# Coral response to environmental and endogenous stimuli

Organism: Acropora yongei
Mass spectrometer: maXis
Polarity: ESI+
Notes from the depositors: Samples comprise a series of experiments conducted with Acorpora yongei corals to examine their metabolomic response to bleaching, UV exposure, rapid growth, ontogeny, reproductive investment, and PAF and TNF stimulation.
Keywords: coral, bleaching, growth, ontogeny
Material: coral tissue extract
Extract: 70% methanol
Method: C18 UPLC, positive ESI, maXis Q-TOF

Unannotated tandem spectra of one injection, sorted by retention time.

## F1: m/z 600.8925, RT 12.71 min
strong (>30%): 158.9371 226.9119
medium (5-30%): 134.9802 171.9146 200.9169 202.9215 257.8943 258.9052 285.1657 294.8924 301.0686 362.8625 363.8677 366.8385 406.8388 434.8408 443.0711 450.0098 548.7021 562.3559 598.4921 599.2567

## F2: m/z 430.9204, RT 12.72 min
strong (>30%): 158.9382
medium (5-30%): 90.9602 226.9154 226.9480 227.9121 371.0948
weak (<5%): 90.9813 159.9358 181.8529 238.0071 279.1102 304.1095 311.2619 312.2403 313.1537 314.2393

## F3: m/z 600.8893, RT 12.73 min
strong (>30%): 158.9364 226.9127 362.8692 430.8383
medium (5-30%): 103.9366 200.9220 216.8898 246.9251 294.8901 326.8516 328.8514 336.8635 386.8225 396.1028 439.7868 465.1407 467.7883 499.8238 502.8019 519.7975 570.7807 598.3002

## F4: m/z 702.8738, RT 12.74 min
strong (>30%): 226.9523
medium (5-30%): 158.9660 227.9557 294.9383 362.9279 430.9189
weak (<5%): 159.9641 189.0907 191.0333 244.9818 295.9288 299.1558 357.2269 363.9233 364.9286 366.8948 498.9234 504.8819

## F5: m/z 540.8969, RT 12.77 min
strong (>30%): 135.0048 200.9532
medium (5-30%): 129.9904 130.9936 158.9654 191.1458 197.9726 198.9560 198.9784 201.9592 226.9516 230.9189 240.9114 240.9732 243.9389 267.1322 271.9878 277.1157 299.2998 307.1215 310.9350 416.8532

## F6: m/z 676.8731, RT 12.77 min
strong (>30%): 226.9501 336.9283 404.9138 472.9011
medium (5-30%): 161.0166 200.9530 265.9578 268.9993 270.9778 309.9865 362.9203 397.1682 404.9552 469.3143 469.9286 470.9714 473.9062 474.9343 475.1400 514.9005 540.8917 566.8701

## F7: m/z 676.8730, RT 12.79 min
strong (>30%): 158.9655 200.9523 226.9503 336.9274 404.9160 472.8980 540.8950
medium (5-30%): 265.9619 268.9532 291.2320 294.9437 338.9361 362.9241 401.9350 405.9274 407.9528 411.1185 430.9102 474.9276 592.8380 606.4008 642.4253

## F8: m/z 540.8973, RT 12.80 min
strong (>30%): 135.0037 158.9635 200.9528
medium (5-30%): 129.9930 141.9607 174.9345 197.9743 198.9753 201.9527 202.9505 211.0913 223.0895 226.9509 249.1823 268.9662 282.3177 362.9319 366.8935 378.9110 435.2679 446.8834 497.3885

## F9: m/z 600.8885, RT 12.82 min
strong (>30%): 226.9533 362.9276 430.9097
medium (5-30%): 158.9632 179.0759 260.9488 268.9307 270.9861 294.9401 326.1007 328.9282 329.2422 362.2314 363.0690 394.8900 461.3545 498.9033 503.8774 567.8796 598.1862 599.3303 599.3707

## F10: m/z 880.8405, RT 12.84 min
strong (>30%): 226.9513 430.9132 605.8911 608.8818 676.8575
medium (5-30%): 200.9481 309.1403 362.9182 376.9919 404.9213 411.2033 431.9235 471.0700 472.9053 474.9527 498.8990 610.9119 634.8599 690.8730 722.8094 744.8484 746.8980

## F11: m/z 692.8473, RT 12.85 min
strong (>30%): 158.9644 200.9525 216.9250 226.9520 362.9248 404.9165
medium (5-30%): 225.9344 265.9564 270.9709 274.9495 294.9396 297.2782 298.9173 350.9415 353.9170 372.8877 434.8901 484.8715 493.1190 554.9019 628.4114 690.1617

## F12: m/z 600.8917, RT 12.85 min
strong (>30%): 158.9640 226.9519 227.9571 430.9166
medium (5-30%): 129.9863 199.9084 243.9385 258.9100 311.9355 326.8951 328.8989 336.9203 352.8942 362.9245 467.0356 498.9026 500.9236 533.3202 566.9139 598.4094 598.8525 598.9158

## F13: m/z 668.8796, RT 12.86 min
strong (>30%): 226.9506 362.9272
medium (5-30%): 132.9914 158.9633 159.9695 173.0674 178.1070 209.0829 263.1352 271.1109 283.2809 294.9279 353.8920 357.0816 430.9180 433.9265 462.8842 464.7273 488.3647 498.9086 566.8982 634.8680

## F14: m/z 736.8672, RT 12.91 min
strong (>30%): 226.9502 362.9303 566.8883
medium (5-30%): 129.9881 158.9653 159.9695 217.1011 294.9370 311.9276 332.2378 430.9143 438.1781 498.9102 559.8480 624.8423 634.8737 670.8210 702.8651 703.8472 703.9000 733.5107 734.6484

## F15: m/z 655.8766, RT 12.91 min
strong (>30%): 226.9500
medium (5-30%): 245.9250 265.9628 294.9383 315.1910 336.9206 337.2774 366.1571 382.0506 389.2930 404.9228 420.8716 430.9141 469.9333 504.3669 534.8456 566.9102 590.4160 605.9140 608.8756 635.8653 653.5467

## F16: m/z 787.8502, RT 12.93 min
strong (>30%): 158.9648 226.9482 265.9618 362.9315 447.8994
medium (5-30%): 134.0195 200.9477 242.9268 294.9396 311.9244 334.9280 378.9028 430.9032 446.8973 469.9467 498.8922 513.9914 514.8862 515.8882 598.8445 608.8566 785.6346

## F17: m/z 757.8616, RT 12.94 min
strong (>30%): 216.9212 226.9517 362.9248 430.9191 488.8658 608.8827
medium (5-30%): 120.9850 200.9506 235.1869 288.1254 336.9185 417.9089 420.8934 431.9269 473.9091 485.8879 544.8762 556.8647 566.8918 618.8181 684.8533 744.8561

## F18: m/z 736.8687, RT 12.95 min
strong (>30%): 226.9524
medium (5-30%): 158.9636 160.9228 216.9227 227.9521 294.9459 352.8939 361.1935 362.9202 394.8939 430.9148 432.9025 465.2151 505.8709 530.8591 535.8369 570.8609 573.8511 603.8302 634.8687 702.8550 734.3858

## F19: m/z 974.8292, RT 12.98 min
strong (>30%): 226.9559 294.9455 362.9367 430.9212 498.9126 566.9062 634.8866
medium (5-30%): 158.9685 228.9590 242.9408 282.1401 297.0172 362.9931 431.9239 499.9293 567.8931 567.9341 608.9458 702.8746 703.9136 770.8734 838.8315

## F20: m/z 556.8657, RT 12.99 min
strong (>30%): 158.9665 200.9529 216.9312 226.9561
medium (5-30%): 123.1206 134.9991 135.0546 140.9602 162.9500 203.0798 211.0960 230.9376 235.1315 286.9207 287.9059 298.9184 312.8746 336.9314 366.9137 406.9173 466.8824 473.3727

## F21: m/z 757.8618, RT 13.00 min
strong (>30%): 226.9641
medium (5-30%): 158.9751 159.0229 200.9671 227.9673 273.0108 294.9545 337.9517 352.9163 402.9622 416.0435 420.9129 421.9159 469.3490 469.9485 472.9286 488.9053 556.9022 567.9275 625.9109 744.8601 755.7910

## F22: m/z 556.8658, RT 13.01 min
strong (>30%): 158.9762 216.9379 226.9665 336.9482
medium (5-30%): 135.0096 200.9689 218.1261 218.9366 227.9763 228.9691 270.2979 270.9560 298.9386 331.2095 363.8819 366.9228 423.2477 488.8649 502.9188 518.8434 526.3871 554.3944

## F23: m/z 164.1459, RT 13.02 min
strong (>30%): 134.1111 135.1193
medium (5-30%): 103.0642 106.0784 107.0858 117.0812 120.0928 121.1004 122.1100 132.0956 133.0948 136.1217 147.1185 148.1309 149.1356 157.9925
weak (<5%): 137.1051 146.1143

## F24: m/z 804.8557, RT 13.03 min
strong (>30%): 158.9824 226.9760 362.9662 431.9528 498.9546 566.9562
medium (5-30%): 200.9760 231.0833 242.9499 254.1641 271.0073 352.9369 365.9740 394.9335 396.9179 414.3099 430.9637 432.9675 552.1956 556.9718 702.9517 770.9360

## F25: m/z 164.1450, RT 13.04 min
strong (>30%): 134.1164 135.1245
medium (5-30%): 104.0288 106.0854 107.0903 118.0813 120.1003 121.1068 132.0957 136.1277 146.1177 148.1346 149.1413
weak (<5%): 115.0664 119.0781 150.1486

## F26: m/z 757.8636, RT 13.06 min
strong (>30%): 226.9870 362.9798 420.9521 556.9557
medium (5-30%): 158.9883 216.9565 227.9965 242.9669 285.0233 336.9792 341.2020 352.9546 362.6508 399.2110 475.0175 488.9509 551.9207 566.9673 567.3171 608.9769 745.9966 751.2682

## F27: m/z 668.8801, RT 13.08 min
strong (>30%): 158.9944 226.9959 362.9966 431.0004
medium (5-30%): 135.0308 159.9993 228.0030 243.9870 295.9986 310.9648 383.2296 394.9747 395.9730 404.9961 420.9606 465.3062 499.0002 501.0040 530.9572 566.9984 570.9654 635.0165

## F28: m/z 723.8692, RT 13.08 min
strong (>30%): 158.9969 226.9963 362.9968 431.0034
medium (5-30%): 135.0299 230.9706 271.0279 277.2234 361.3468 380.9967 404.9913 432.0146 438.3916 446.9850 453.9682 522.0410 541.0062 567.0036 570.9891 608.9886 609.9971 677.0169

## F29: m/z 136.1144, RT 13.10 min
strong (>30%): 106.0682 120.0843 121.0931 136.1165
medium (5-30%): 91.0573 94.0667 103.0586 104.0612 106.0501 107.0733 108.0910 117.0661 118.0785 122.0963 134.1000
weak (<5%): 119.0795 123.1004 124.0783

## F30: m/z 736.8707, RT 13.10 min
strong (>30%): 226.9597 362.9378 430.9319 702.8946
medium (5-30%): 158.9694 175.0278 216.9308 227.9707 294.9509 381.3127 382.3006 394.9047 404.9184 431.9274 432.9286 498.9216 499.9213 531.8699 566.9100 570.8861 634.9041 634.9824

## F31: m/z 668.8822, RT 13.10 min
strong (>30%): 158.9677 226.9599 362.9394 430.9300 498.9221
medium (5-30%): 200.9597 227.9601 228.9894 294.9485 297.1416 304.9075 336.9347 363.9374 366.9146 431.9343 434.9073 530.9615 537.3369 566.9105 573.0051 634.9058 638.8665

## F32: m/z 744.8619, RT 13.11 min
strong (>30%): 200.9600 226.9599 336.9402 404.9311
medium (5-30%): 158.9704 227.9636 228.9636 242.9351 266.9757 268.9503 270.9838 337.9420 338.9816 362.9384 378.9325 430.9266 453.8903 472.9174 542.8409 582.8947 583.8997 710.4644

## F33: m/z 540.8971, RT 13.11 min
strong (>30%): 200.9590
medium (5-30%): 158.9690 174.9587 226.9574 378.9343
weak (<5%): 123.0430 129.9933 153.0592 181.0881 200.9989 201.9652 230.9391 298.9314 307.1392 336.9373 353.1988 356.8927 361.1844 364.3344 472.2933 507.2874 514.1105

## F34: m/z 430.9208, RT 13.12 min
strong (>30%): 158.9514 226.9337
medium (5-30%): 90.9717 160.9507 227.9373
weak (<5%): 159.1506 159.9565 176.9641 194.9741 215.1130 226.9890 228.9409 253.0767 294.1033 294.9127 296.8675 311.2646 371.1313 390.2499 428.2744 428.6905

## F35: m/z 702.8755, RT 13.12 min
strong (>30%): 226.9342
medium (5-30%): 158.9522 294.9145 362.8981 430.8794
weak (<5%): 227.9365 363.8999 364.9049 498.8613 566.8407

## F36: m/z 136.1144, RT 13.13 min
strong (>30%): 106.0565 120.0702 121.0799 134.0856
medium (5-30%): 91.0490 93.0607 103.0467 107.0634 118.0560 122.0823 122.1211 124.0597
weak (<5%): 122.1607

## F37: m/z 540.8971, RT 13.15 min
strong (>30%): 200.9520
medium (5-30%): 158.9628 174.9525 201.9558 226.9503 242.9457 378.9162 468.8252
weak (<5%): 132.9822 135.0026 230.9222 238.8881 270.9799 287.9461 294.8836 294.9383 308.8735 330.8897 402.8466 467.2364 524.8269 538.2987

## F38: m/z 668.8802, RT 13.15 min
strong (>30%): 226.9503 430.9123 566.8863
medium (5-30%): 158.9636 159.9645 193.0842 227.9535 243.9316 294.9385 313.1591 341.2328 362.9246 394.0511 397.1704 398.8905 463.9126 476.8878 498.8976 593.8351 634.8779 638.8650 640.8486

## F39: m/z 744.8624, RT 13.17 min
strong (>30%): 200.9523 226.9513 336.9283 404.9151
medium (5-30%): 158.9641 228.9726 260.8881 268.9355 270.9879 337.9229 338.9318 362.9231 372.8925 406.9416 428.8786 471.1534 472.9088 474.9087 540.8855 572.8856 581.8474 650.8748

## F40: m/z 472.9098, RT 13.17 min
strong (>30%): 200.9532
medium (5-30%): 120.9899 132.9646 140.0657 158.9664 174.9531 181.0953 198.9253 216.9059 226.9495 227.9661 257.1150 268.9115 271.0534 272.9211 369.1778 398.8402 402.8527 418.8797 452.7392 457.3243 470.2552

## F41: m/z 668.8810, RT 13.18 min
strong (>30%): 226.9527
medium (5-30%): 158.9641 242.9299 246.9417 248.9411 294.9417 319.1732 326.8971 330.9132 362.9278 363.9195 367.2873 398.8972 408.9193 419.3034 430.9141 468.9032 498.9081 534.8722 566.8704 566.8981 650.8718

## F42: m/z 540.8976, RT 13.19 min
strong (>30%): 158.9819 200.9759
medium (5-30%): 151.0887 159.0089 185.0539 193.1163 201.9809 220.9663 226.9810 272.0464 304.9542 334.9210 378.9605 538.8546
weak (<5%): 217.9381 264.8915 288.9443 292.9314 310.9675 367.2123 382.9307 470.9194

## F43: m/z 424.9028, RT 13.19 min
strong (>30%): 220.9596 288.9607
medium (5-30%): 90.9883 127.0034 140.9811 197.0946 221.9584 222.9677 232.9044 238.9723 242.7600 245.0727 245.7368 258.9236 284.9665 291.2570 293.1213 295.2242 297.1390 330.9413 339.1712 380.8731

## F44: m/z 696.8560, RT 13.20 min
strong (>30%): 288.9561 424.9494
medium (5-30%): 106.9669 107.9800 158.9830 200.9751 220.9634 226.9785 286.9792 289.0126 289.9637 307.2242 356.9532 366.9339 399.9373 423.9343 462.8943 482.9464 552.8934 622.9468 626.8564 660.9497

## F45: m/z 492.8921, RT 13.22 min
strong (>30%): 220.9604 288.9559
medium (5-30%): 91.0033 158.9848 210.9513 214.9449 221.9726 224.9628 226.9778 227.9729 228.9085 228.9627 260.9213 282.9367 290.9640 292.9467 298.9662 304.9460 326.9227 377.8830 394.9069 438.9040

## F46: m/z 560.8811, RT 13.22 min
strong (>30%): 220.9608 288.9568
medium (5-30%): 226.9846 250.9868 274.9586 289.9609 330.9367 334.9243 348.9534 350.9332 353.9309 358.9776 376.9125 377.9217 402.8910 442.9098 446.9317 467.8779 488.8723 529.8904 530.9177 533.7230

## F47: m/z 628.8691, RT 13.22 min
strong (>30%): 288.9572
medium (5-30%): 158.9866 220.9594 226.9768 236.9336 244.9505 274.9388 285.9476 308.9351 350.9289 356.1060 356.9510 360.9412 416.9258 420.9263 432.9180 446.9040 469.7568 476.9103 494.8978 505.1162 564.8950

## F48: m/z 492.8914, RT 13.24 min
strong (>30%): 220.9333 288.9196
medium (5-30%): 90.9750 158.9667 192.9044 214.9202 230.9088 282.9058 285.9097 290.9357 292.8978 318.8692 321.2012 328.8761 350.8956 390.8888 395.8426 397.8289 424.8372 426.7916 428.8338 439.8543

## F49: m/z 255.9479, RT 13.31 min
strong (>30%): 140.9159 158.9262
medium (5-30%): 112.9193 134.9426 140.9376 144.0046 144.9447 151.9350 157.0156 160.9175 162.0125 169.0512 176.9113 178.9022 178.9421 186.9266 194.9087 198.9246 200.8890 200.9477 206.9260 216.8726
